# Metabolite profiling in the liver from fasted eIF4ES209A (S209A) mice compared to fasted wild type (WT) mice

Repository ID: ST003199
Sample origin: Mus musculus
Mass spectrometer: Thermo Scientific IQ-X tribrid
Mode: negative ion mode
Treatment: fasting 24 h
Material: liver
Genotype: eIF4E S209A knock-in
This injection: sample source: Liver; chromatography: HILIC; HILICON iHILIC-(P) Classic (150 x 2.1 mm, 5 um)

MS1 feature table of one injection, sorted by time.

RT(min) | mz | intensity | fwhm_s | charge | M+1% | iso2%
2.74 | 389.193 | 1.8e4 | 12 | - | - | -
2.74 | 71.050 | 1.7e4 | 8 | - | - | -
2.74 | 330.176 | 1.6e4 | 11 | - | - | -
2.76 | 229.119 | 8.8e4 | 9 | 1 | 10 | -
2.76 | 187.109 | 6.4e4 | 9 | - | - | -
2.76 | 72.993 | 4.4e4 | 9 | - | - | -
2.76 | 100.004 | 2.4e4 | 9 | - | - | -
2.76 | 124.007 | 2.0e4 | 17 | - | - | -
2.76 | 185.013 | 1.6e4 | 8 | - | - | -
2.76 | 163.061 | 1.6e4 | 12 | - | - | -
2.76 | 526.242 | 1.5e4 | 9 | - | - | -
2.79 | 272.126 | 9.2e4 | 11 | 1 | 11 | -
2.79 | 115.077 | 6.8e4 | 17 | - | - | -
2.79 | 134.051 | 3.8e4 | 9 | - | - | -
2.79 | 215.104 | 3.5e4 | 9 | - | - | -
2.79 | 297.062 | 3.5e4 | 12 | - | - | -
2.79 | 220.065 | 3.3e4 | 17 | - | - | -
2.79 | 191.013 | 2.5e4 | 6 | - | - | -
2.79 | 134.054 | 2.3e4 | 5 | - | - | -
2.79 | 172.062 | 2.3e4 | 20 | - | - | -
2.79 | 375.166 | 1.8e4 | 22 | - | - | -
2.79 | 273.029 | 1.6e4 | 6 | - | - | -
2.79 | 245.114 | 1.5e4 | 9 | - | - | -
2.81 | 208.029 | 2.0e5 | 11 | 1 | 6 | 4
2.81 | 291.085 | 1.7e5 | 11 | 1 | 11 | -
2.81 | 258.146 | 9.9e4 | 14 | 1 | 13 | -
2.81 | 167.980 | 8.0e4 | 8 | - | - | -
2.81 | 113.025 | 7.6e4 | 12 | - | - | -
2.81 | 128.983 | 4.0e4 | 8 | - | - | -
2.81 | 175.025 | 3.9e4 | 11 | - | - | -
2.81 | 335.135 | 3.7e4 | 12 | - | - | -
2.81 | 213.012 | 3.6e4 | 12 | 2 | 28 | -
2.81 | 195.033 | 1.9e4 | 8 | - | - | -
2.81 | 133.051 | 1.6e4 | 12 | - | - | -
2.81 | 553.236 | 1.5e4 | 14 | - | - | -
2.81 | 299.150 | 1.4e4 | 17 | - | - | -
2.84 | 197.032 | 1.4e5 | 31 | 1 | 6 | -
2.84 | 179.035 | 6.3e4 | 9 | - | - | -
2.84 | 201.088 | 5.2e4 | 9 | - | - | -
2.84 | 170.997 | 5.2e4 | 26 | - | - | -
